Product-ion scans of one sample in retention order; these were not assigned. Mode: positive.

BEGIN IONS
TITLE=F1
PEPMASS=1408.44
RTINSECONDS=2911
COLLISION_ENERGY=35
436.2163 754
591.6656 470
600.5428 688
694.7781 789
1246.6702 999
1252.5714 298
1297.8059 223
1315.4684 747
END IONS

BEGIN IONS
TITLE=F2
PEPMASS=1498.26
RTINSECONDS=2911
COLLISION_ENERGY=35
560.5230 738
700.6736 768
853.6064 816
907.1753 313
1284.0734 242
1377.5659 999
END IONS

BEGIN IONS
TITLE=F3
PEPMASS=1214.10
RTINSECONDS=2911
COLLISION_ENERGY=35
335.1211 157
473.4133 504
829.3501 318
883.3810 229
951.7623 203
1040.4006 450
1082.9180 440
1142.6333 187
1185.3016 611
1192.0264 657
1196.6609 999
1198.0560 821
END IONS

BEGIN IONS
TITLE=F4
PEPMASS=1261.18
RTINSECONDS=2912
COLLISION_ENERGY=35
379.6923 221
820.6862 999
872.6401 431
952.6246 275
981.1869 558
990.4059 300
1013.4113 210
1098.6318 543
1120.8944 760
1195.4514 532
1230.6036 804
1242.6547 220
1244.5559 234
1249.4419 627
END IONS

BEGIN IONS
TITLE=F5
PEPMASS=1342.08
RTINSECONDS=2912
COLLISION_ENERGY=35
609.1973 580
919.5432 408
1133.7581 279
1147.6477 999
1224.7935 869
1252.0144 729
1283.5681 257
1324.5281 692
END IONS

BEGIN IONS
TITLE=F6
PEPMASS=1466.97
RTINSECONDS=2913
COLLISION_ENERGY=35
600.2357 183
676.4547 155
874.3383 999
1056.1437 139
1134.7773 304
1175.8285 302
1351.2461 840
1395.3683 354
END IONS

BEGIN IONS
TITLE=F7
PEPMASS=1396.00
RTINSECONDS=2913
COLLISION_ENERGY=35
601.4185 77
781.4130 446
794.5906 186
850.2189 96
1081.6599 161
1378.6932 999
END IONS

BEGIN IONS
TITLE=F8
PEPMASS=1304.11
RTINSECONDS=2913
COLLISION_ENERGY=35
570.3687 143
760.2118 529
767.3765 174
878.6069 999
885.5682 229
907.9552 283
952.0348 129
953.5596 282
1023.4484 249
1064.3171 409
1110.7794 310
1140.1024 154
1180.8186 208
1283.4268 847
END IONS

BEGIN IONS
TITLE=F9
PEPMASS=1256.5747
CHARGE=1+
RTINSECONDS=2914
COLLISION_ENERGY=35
671.1266 563
687.9213 897
923.4786 379
1088.6689 422
1143.8322 999
1228.5642 464
1237.8944 987
1238.5852 523
END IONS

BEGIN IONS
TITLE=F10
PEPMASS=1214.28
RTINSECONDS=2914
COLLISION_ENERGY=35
623.9592 544
886.8949 269
894.4514 129
918.6373 277
1036.7819 248
1066.2341 535
1067.1653 335
1082.5247 376
1115.7327 109
1118.4154 308
1186.8069 101
1191.6272 999
1196.0052 349
1196.6958 455
END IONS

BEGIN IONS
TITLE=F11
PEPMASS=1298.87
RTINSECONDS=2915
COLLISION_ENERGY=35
589.1688 572
596.2657 999
643.4945 349
749.8283 212
753.7296 243
1118.8623 426
1119.8134 350
1143.3862 213
1152.4850 228
1229.3339 811
1242.2653 317
1263.1462 350
END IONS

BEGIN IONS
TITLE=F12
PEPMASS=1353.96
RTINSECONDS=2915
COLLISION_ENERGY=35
452.2918 403
524.6252 833
904.3809 546
1044.5710 410
1118.6113 999
1337.9469 463
END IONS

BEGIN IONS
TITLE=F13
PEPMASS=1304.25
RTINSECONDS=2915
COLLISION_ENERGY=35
691.7059 179
791.2211 241
823.2523 249
826.7322 999
905.8035 443
926.4850 182
937.4294 154
951.5559 403
974.9263 161
991.0164 245
1093.7372 337
1248.5203 166
1279.5759 343
1284.4021 174
END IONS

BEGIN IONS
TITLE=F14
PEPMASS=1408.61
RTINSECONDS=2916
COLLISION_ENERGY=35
569.1805 220
700.5622 330
792.2177 753
805.2510 329
827.4344 179
1055.4423 520
1090.6544 265
1207.3479 865
1231.6018 999
1253.7616 790
1265.7487 179
1320.7788 330
1389.8179 865
1391.1162 573
END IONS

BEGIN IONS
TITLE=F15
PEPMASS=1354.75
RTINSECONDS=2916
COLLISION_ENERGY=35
902.0636 242
943.5964 450
982.4017 483
1234.6647 181
1249.7770 116
1302.7729 155
1315.7388 999
1336.6913 634
END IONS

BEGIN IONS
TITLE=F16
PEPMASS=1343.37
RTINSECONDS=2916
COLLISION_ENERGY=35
391.7549 184
568.1261 691
695.4296 548
800.0460 431
1170.0404 631
1197.5546 289
1215.8384 863
1288.9000 439
1298.7660 280
1325.2655 999
1326.8682 259
END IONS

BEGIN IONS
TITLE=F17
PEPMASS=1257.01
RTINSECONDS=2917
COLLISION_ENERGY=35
490.1616 73
713.2241 999
727.5732 98
1175.6577 162
END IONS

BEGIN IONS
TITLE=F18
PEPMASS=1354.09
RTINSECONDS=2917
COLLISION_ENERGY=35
713.2600 532
818.3958 269
963.2906 366
1033.0988 562
1212.8855 999
END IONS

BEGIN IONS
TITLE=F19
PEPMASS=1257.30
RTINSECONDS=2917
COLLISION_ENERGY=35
1035.9445 400
1057.9614 999
1119.8849 288
END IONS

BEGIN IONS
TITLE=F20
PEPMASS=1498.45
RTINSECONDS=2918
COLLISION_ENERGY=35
582.4760 165
660.7184 123
869.7366 124
1199.4750 104
1277.3230 524
1470.8766 525
1480.4249 342
1482.1487 999
END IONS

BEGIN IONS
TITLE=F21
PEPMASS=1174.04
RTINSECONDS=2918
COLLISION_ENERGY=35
530.6620 892
805.6697 593
935.7450 277
948.5778 327
949.6995 842
989.2877 480
1017.5863 240
1039.2072 999
1110.0122 657
1111.2979 392
1120.5188 376
1138.6171 899
1155.3026 365
1156.7855 515
END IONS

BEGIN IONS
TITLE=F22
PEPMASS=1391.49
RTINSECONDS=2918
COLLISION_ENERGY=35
372.8265 388
550.0259 302
695.7362 363
922.5508 424
935.7074 698
939.9121 987
981.8341 663
1053.3932 939
1190.0104 735
1267.6489 323
1294.8328 489
1355.7307 669
1372.7660 999
1373.9260 320
END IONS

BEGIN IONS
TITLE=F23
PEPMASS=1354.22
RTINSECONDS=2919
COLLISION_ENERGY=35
450.9948 846
654.9872 605
689.2999 596
759.6523 195
918.2688 126
1007.2506 536
1112.8220 186
1139.3125 335
1197.8618 276
1211.6041 419
1246.0298 999
1293.6947 558
1308.8914 279
1336.6030 434
END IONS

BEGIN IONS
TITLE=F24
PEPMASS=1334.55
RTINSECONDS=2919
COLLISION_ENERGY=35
382.7422 390
873.4728 633
909.6561 233
1011.5811 634
1094.3403 390
1110.4744 344
1204.7715 431
1209.2389 205
1299.1953 171
1306.5425 509
1316.6001 999
END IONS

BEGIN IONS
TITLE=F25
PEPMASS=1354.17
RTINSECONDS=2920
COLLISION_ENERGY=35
622.5002 395
761.6455 234
855.6212 357
880.6511 436
999.6801 363
1009.9662 162
1050.0649 599
1335.9623 999
END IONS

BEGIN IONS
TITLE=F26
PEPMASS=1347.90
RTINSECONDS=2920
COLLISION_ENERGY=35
361.9861 150
443.2519 704
778.6327 324
898.3916 385
1000.6956 178
1021.6199 579
1065.2246 175
1088.5286 203
1140.4915 531
1241.3494 112
1286.0339 935
1319.7518 999
1320.7642 309
1331.1116 845
END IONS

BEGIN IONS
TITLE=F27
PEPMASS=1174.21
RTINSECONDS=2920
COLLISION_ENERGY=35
723.5939 232
729.3413 302
787.5737 329
821.6312 130
885.0928 280
976.6154 80
1006.4871 131
1041.7939 140
1132.5271 470
1138.6379 999
END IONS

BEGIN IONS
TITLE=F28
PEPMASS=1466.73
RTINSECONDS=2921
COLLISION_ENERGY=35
1026.4351 363
1072.2692 555
1152.4253 999
1421.8267 400
END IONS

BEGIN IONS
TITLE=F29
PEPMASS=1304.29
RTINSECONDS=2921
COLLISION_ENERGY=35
542.8959 516
611.2549 521
772.3829 838
908.6847 781
915.0726 530
924.5620 964
940.6176 739
949.3303 695
1005.4028 999
1021.8872 633
1121.5693 484
1145.6031 559
1179.0444 623
1254.1873 598
END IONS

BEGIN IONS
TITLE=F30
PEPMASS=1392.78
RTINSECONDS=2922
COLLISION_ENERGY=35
555.8470 335
697.1371 142
717.0896 254
1051.3660 264
1206.2095 453
1261.4463 142
1336.9067 263
1365.2084 159
1374.3657 180
1376.1431 999
END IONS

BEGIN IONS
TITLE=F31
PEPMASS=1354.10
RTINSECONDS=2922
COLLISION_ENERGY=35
379.4184 149
562.6562 186
991.8143 198
1238.8081 124
1308.8108 579
1326.9580 210
1335.5758 361
1336.3940 999
END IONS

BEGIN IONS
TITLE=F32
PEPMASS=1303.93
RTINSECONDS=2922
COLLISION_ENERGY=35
773.6340 325
791.2306 291
792.6646 355
932.2891 515
956.7740 525
1052.8640 293
1061.9175 889
1117.8086 328
1181.2629 528
1217.7737 999
1264.6390 537
1268.5529 793
1279.1057 973
1290.6079 283
END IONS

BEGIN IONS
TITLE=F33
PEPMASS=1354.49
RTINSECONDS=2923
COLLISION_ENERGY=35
388.2720 287
776.3721 245
810.9406 502
837.5757 999
1052.2358 305
1307.8881 340
END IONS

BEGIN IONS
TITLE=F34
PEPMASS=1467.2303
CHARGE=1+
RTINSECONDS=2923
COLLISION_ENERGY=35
1065.0103 114
1088.8101 165
1164.7195 76
1410.8818 999
1442.8068 360
END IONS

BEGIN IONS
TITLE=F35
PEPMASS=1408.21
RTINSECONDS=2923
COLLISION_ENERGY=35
537.0504 406
648.1635 70
672.7681 297
727.3297 318
743.8502 999
838.7869 403
920.7428 480
969.3739 205
1168.8446 129
1242.5292 385
1373.3207 227
1390.6956 324
END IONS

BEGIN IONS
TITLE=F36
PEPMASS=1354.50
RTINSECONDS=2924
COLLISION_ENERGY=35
363.4102 135
452.2703 999
692.5676 220
1160.6121 760
1188.4771 584
1283.0360 411
1322.8662 183
1337.0085 220
END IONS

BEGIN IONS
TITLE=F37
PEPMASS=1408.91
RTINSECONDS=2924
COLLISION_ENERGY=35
820.9780 718
1033.8127 495
1036.5474 553
1106.7225 269
1163.6360 190
1286.0791 656
1295.8588 999
1309.2715 301
1364.2766 695
1386.5481 440
1390.5647 252
1391.8357 369
END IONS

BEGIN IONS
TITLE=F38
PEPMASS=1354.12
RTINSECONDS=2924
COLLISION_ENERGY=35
632.5460 68
649.3821 216
662.3867 384
711.4797 151
1150.8390 91
1268.8595 308
1293.6169 616
1299.2566 999
END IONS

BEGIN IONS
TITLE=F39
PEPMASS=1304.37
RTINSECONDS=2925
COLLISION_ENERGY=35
887.2394 999
926.0887 537
951.5671 671
998.5979 595
1031.7339 327
1121.2698 447
1147.9581 272
1149.6346 324
1178.9675 306
1187.4141 413
1193.4178 264
1200.2933 573
1273.9294 333
1287.8623 290
END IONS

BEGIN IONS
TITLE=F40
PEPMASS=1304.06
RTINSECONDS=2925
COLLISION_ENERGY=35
452.3247 624
972.7120 774
976.0175 368
1017.6194 561
1023.7800 524
1099.3542 185
1191.7135 424
1221.5208 999
1279.9447 156
1285.4795 142
1286.2905 830
END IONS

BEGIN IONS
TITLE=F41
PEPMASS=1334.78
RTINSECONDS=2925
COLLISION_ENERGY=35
744.7206 82
847.8254 157
1002.0790 197
1094.8948 365
1106.5632 539
1119.0922 999
1119.8411 138
1153.7046 165
1167.8002 121
1298.5564 159
1305.4675 115
END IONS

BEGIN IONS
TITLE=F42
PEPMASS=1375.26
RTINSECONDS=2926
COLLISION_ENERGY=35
862.6286 679
1003.4309 436
1132.2683 855
1146.5590 236
1245.6497 559
1261.4353 335
1289.8795 999
1329.5776 683
END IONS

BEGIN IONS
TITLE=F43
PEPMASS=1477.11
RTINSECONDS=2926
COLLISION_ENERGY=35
753.6407 785
966.1228 945
1061.6995 321
1200.9102 471
1263.8147 633
1423.0577 173
1459.3356 999
END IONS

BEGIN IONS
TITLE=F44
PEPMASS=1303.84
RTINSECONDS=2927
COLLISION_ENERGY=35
446.8873 393
598.3644 84
613.9111 459
725.3799 514
767.9752 190
828.6938 999
894.7847 67
961.6067 227
1084.6128 200
1094.2109 332
1130.2036 111
1180.7548 182
1195.3635 507
1286.6017 193
END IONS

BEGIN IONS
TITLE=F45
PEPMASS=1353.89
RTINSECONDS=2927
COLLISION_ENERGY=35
789.2759 999
828.1244 203
854.5466 641
1138.4043 242
1335.7285 779
END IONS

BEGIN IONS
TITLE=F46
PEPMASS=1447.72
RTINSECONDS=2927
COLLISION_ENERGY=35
848.2616 474
973.4316 793
974.7936 192
1028.5824 178
1265.7878 617
1305.7158 641
1316.8113 999
END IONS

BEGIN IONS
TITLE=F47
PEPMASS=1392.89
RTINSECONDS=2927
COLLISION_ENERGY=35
495.4330 570
570.4286 371
621.3958 292
823.4220 358
854.9070 146
870.4832 325
1334.1633 499
1349.1461 761
1375.7394 999
END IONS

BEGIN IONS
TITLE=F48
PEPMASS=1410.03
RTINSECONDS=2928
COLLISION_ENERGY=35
581.1343 303
615.0907 133
788.2994 224
940.5544 528
998.7812 225
1073.5112 223
1090.1232 133
1097.5613 221
1211.4791 999
1228.4954 309
1238.5450 354
1334.7429 215
1392.6289 92
END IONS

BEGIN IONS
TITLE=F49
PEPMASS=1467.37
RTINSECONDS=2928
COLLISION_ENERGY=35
683.9327 576
821.2479 328
862.5610 189
863.6061 280
1074.5015 123
1196.7113 404
1293.2228 999
1344.1337 177
1438.8433 230
1446.7363 192
1449.9319 335
END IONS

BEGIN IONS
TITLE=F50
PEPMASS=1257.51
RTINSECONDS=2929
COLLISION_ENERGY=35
591.8538 218
596.8741 173
776.4520 256
783.7634 249
810.4785 151
1020.7057 222
1058.2941 363
1059.0402 174
1106.4094 244
1165.1628 234
1171.7783 225
1220.6582 224
1228.4769 165
1239.6060 999
END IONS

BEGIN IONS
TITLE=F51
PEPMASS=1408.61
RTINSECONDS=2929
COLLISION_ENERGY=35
594.6095 512
682.6450 437
890.5070 528
979.6333 731
1035.4404 170
1109.3806 999
1149.6501 336
1191.5516 744
1356.5422 289
END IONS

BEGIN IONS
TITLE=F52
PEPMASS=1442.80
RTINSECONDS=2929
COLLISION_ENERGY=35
575.4688 396
634.5991 999
1412.6859 358
1434.4589 238
END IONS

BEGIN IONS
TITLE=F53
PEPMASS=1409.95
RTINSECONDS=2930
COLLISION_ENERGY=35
1244.6781 999
1294.9971 335
1391.6783 651
END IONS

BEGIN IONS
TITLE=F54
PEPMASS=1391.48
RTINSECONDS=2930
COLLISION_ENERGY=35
693.1771 460
699.6991 437
816.3114 389
921.8359 504
982.0012 272
1040.9712 606
1137.9297 999
1188.9291 545
1252.2242 861
1357.0441 453
END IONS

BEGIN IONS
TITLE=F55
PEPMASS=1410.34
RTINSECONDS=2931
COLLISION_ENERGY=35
504.7926 508
641.4187 534
740.7108 431
1221.8669 730
1339.4249 534
1345.5096 999
END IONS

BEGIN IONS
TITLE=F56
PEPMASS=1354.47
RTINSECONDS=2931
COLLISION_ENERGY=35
456.0023 531
1297.6771 999
1300.5886 594
1337.0220 259
END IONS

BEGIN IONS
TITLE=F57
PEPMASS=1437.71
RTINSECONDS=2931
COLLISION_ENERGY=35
1301.6174 999
1409.8191 219
1420.5774 322
END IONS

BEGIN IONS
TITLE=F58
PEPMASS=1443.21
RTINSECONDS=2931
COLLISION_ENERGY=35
412.7368 188
695.2473 240
850.2061 316
938.2620 999
1029.7548 382
1274.4076 572
1296.9484 316
1328.8888 475
1415.0188 284
1426.5112 674
END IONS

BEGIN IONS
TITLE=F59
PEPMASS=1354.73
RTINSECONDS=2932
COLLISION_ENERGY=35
749.4133 272
810.3334 101
1136.5634 285
1205.5674 999
1337.5530 645
END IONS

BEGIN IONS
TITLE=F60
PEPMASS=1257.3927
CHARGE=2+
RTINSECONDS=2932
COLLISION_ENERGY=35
1875.2025 228
1891.4344 99
1904.5009 222
1927.3334 53
1932.5070 244
1934.3417 89
1950.9137 74
1955.2455 106
1957.8201 171
1961.8678 96
1973.6877 185
1975.3069 58
1998.4989 999
1999.1521 160
END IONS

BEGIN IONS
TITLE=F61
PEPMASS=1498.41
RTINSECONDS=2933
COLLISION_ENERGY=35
475.5414 407
915.8562 999
1170.6328 972
1270.8044 553
1383.4752 997
1399.5073 844
1452.7861 591
1481.1453 646
END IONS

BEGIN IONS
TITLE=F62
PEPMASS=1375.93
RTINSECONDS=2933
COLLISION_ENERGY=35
516.1285 130
665.2312 330
712.2845 130
1073.3590 142
1200.9517 165
1326.1614 999
END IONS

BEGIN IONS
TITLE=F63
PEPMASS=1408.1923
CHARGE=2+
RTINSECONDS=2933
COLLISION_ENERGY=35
1803.2445 22
1892.8655 67
1910.2452 34
1930.3588 927
1931.9061 52
1949.9500 24
1965.2557 100
1967.5538 24
1987.6202 68
1989.1847 202
1992.5133 40
1994.3938 32
1995.4974 999
1997.2125 212
END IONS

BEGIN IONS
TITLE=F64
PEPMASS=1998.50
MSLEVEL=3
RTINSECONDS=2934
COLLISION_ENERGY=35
1843.7214 638
1847.5757 115
1858.8611 298
1918.1440 283
1944.7219 192
1955.5300 999
1969.8015 244
1974.2107 143
1976.8789 334
1979.2688 139
1986.2595 300
1988.7271 976
1989.6111 255
1995.0627 178
END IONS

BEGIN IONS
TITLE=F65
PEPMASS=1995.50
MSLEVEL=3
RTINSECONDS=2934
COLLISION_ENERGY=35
1847.1143 60
1873.3870 454
1936.5251 999
1941.0212 202
1944.5896 60
1946.6863 171
1951.2678 54
1959.5703 129
1966.8232 109
1972.5149 276
1984.4243 346
1986.2742 586
1991.4570 392
1992.5479 542
END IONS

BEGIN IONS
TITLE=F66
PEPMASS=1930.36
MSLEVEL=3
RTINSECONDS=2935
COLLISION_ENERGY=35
1198.8281 197
1753.5833 123
1809.1121 999
1817.1707 137
1820.3940 205
1850.8416 217
1855.1165 306
1886.7397 175
1895.2917 161
1903.1702 148
1907.9258 438
1912.9070 259
1921.7192 341
1924.1116 330
END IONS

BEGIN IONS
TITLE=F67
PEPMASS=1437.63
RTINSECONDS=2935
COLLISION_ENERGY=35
1365.0259 999
END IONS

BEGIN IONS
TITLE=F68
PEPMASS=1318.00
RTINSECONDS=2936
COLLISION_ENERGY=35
368.2492 163
476.4015 122
652.5851 353
746.4062 573
803.8092 190
1135.3552 267
1171.9073 595
1191.0424 253
1248.8342 999
1273.8954 646
END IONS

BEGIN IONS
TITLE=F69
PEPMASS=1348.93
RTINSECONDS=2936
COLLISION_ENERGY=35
789.2056 239
866.7183 999
1006.4944 216
1249.2141 830
1275.3533 548
1320.6708 737
1330.7955 496
END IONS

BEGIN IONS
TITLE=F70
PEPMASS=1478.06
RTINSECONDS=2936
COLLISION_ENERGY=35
734.6442 163
1170.5829 76
1263.1929 390
1348.0812 103
1406.2161 54
1412.3717 999
1425.7566 625
1438.0654 284
1450.1350 161
1459.2994 54
1460.2960 538
1463.4188 239
END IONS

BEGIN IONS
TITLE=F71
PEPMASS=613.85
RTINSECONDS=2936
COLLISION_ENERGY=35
226.1281 122
354.0601 294
400.4344 354
447.8809 98
457.2756 332
464.2783 79
485.3679 108
502.9839 244
581.2816 70
585.1784 79
594.9318 106
596.4241 130
597.1579 462
599.4749 999
END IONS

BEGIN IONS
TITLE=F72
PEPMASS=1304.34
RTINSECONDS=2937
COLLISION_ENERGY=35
1066.6641 326
1077.4263 999
1167.5515 229
END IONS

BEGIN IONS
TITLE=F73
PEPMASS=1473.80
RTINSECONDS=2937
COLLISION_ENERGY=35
511.7175 135
808.4785 152
992.2238 383
1232.1453 927
1281.7273 379
1316.0796 350
1360.7629 317
1387.1851 999
1452.5732 125
END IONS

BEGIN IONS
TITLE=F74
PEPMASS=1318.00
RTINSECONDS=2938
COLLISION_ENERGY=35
589.3912 193
713.2767 164
731.9899 238
799.6168 193
953.3914 164
1019.3311 312
1039.8098 238
1086.5480 999
1171.9302 427
1273.8223 511
1299.4047 189
END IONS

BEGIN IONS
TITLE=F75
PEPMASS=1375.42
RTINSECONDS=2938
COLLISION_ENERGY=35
622.8164 152
626.8933 211
784.8609 232
911.9985 632
1035.6068 198
1061.9103 151
1190.9883 339
1231.0979 999
1235.7981 367
1284.7870 159
1338.7847 379
END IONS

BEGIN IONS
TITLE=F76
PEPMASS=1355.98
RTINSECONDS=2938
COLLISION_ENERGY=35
1092.6019 999
1105.4723 369
1280.6573 464
END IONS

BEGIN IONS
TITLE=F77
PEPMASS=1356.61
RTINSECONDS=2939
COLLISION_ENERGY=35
494.1628 257
524.6298 235
797.2473 611
847.4835 348
1190.6663 181
1210.0717 999
1220.3014 658
1233.0099 676
1242.9365 859
END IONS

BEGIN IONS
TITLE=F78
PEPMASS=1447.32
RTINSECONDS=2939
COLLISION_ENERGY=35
640.7188 248
802.5823 888
1161.5964 725
1348.0454 374
1373.7665 999
1392.3032 306
1400.3715 316
1401.4459 504
1411.7720 549
1419.1229 287
END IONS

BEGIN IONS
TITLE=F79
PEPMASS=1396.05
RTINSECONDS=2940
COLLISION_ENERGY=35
458.2856 335
1213.5740 240
1219.1021 999
1284.8229 369
1331.1699 903
1367.9114 430
END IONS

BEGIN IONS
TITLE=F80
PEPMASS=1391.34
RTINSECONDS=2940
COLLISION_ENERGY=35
955.7676 358
1064.3201 293
1326.9447 999
1347.7920 639
END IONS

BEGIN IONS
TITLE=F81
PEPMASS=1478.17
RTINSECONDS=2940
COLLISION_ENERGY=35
790.4048 345
964.8120 312
1356.7891 999
1460.7671 520
END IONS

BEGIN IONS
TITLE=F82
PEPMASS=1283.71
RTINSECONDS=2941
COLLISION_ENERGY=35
469.1036 187
572.1591 154
701.6436 310
703.2940 118
711.0403 907
730.4005 148
795.2521 329
1009.5803 204
1042.5515 141
1053.8318 999
1082.6990 143
1225.6512 220
1255.7588 263
1257.2046 187
END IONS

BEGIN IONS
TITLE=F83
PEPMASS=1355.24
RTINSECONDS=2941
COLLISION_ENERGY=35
460.9944 239
651.3912 158
899.7881 66
960.3306 220
1092.0564 247
1153.3806 66
1167.3352 362
1293.7300 999
1338.6947 263
END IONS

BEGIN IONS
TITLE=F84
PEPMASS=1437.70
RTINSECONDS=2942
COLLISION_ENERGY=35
822.3685 532
1044.7057 999
1084.3176 765
1193.4185 604
1195.0544 235
1392.9729 469
END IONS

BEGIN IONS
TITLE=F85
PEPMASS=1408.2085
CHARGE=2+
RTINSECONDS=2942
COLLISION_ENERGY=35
1868.0608 123
1899.0194 719
1911.7286 111
1916.9646 78
1917.9950 161
1935.9091 125
1943.6207 170
1948.7927 87
1965.3165 999
1967.7649 928
1974.9611 499
1977.5883 78
1988.3578 536
1998.2078 263
END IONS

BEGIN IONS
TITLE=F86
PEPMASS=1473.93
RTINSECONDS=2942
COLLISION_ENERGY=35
551.4071 92
605.7775 66
774.0239 79
913.6700 66
1211.5552 281
1451.1346 112
1456.0231 228
1458.1257 999
END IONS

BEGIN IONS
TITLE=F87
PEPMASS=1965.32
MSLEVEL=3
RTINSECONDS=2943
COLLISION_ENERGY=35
1784.6045 43
1843.0750 24
1880.7417 59
1884.4287 210
1904.2224 70
1921.8772 27
1926.5930 43
1934.5120 498
1937.4167 112
1942.3103 248
1942.9841 117
1949.3337 999
1952.6279 23
1958.2661 39
END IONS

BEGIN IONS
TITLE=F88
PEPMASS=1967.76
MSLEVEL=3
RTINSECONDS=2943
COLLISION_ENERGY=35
1829.2183 27
1865.1753 21
1944.8423 56
1950.3098 119
1950.9817 816
1953.2039 522
1962.2400 999
1966.1353 524
END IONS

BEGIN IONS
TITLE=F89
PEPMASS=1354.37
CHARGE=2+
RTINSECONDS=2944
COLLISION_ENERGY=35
1883.8553 269
1920.7665 750
1928.8000 156
1953.1243 347
1956.1324 158
1957.1991 405
1969.7750 296
1974.4050 265
1977.4290 999
1984.6781 527
1985.9484 696
1987.0680 151
1996.0951 245
1999.0134 194
END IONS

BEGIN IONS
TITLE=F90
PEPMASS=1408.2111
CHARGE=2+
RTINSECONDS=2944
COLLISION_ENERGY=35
1855.9384 508
1900.1466 275
1924.4670 225
1959.9833 256
1960.8054 289
1961.6200 165
1964.0336 312
1972.5343 195
1973.7211 337
1974.5985 169
1976.7771 222
1979.0184 371
1993.4388 999
1996.7054 214
END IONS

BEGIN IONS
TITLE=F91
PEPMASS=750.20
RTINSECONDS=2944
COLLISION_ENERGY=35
399.9438 999
597.3945 780
693.8168 272
704.0245 375
737.6470 684
END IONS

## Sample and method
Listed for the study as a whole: food metagenome, blank sample
Instrument: LTQ-FT (Thermo Fisher Scientific)
This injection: organism: food metagenome; food: Bread
Title: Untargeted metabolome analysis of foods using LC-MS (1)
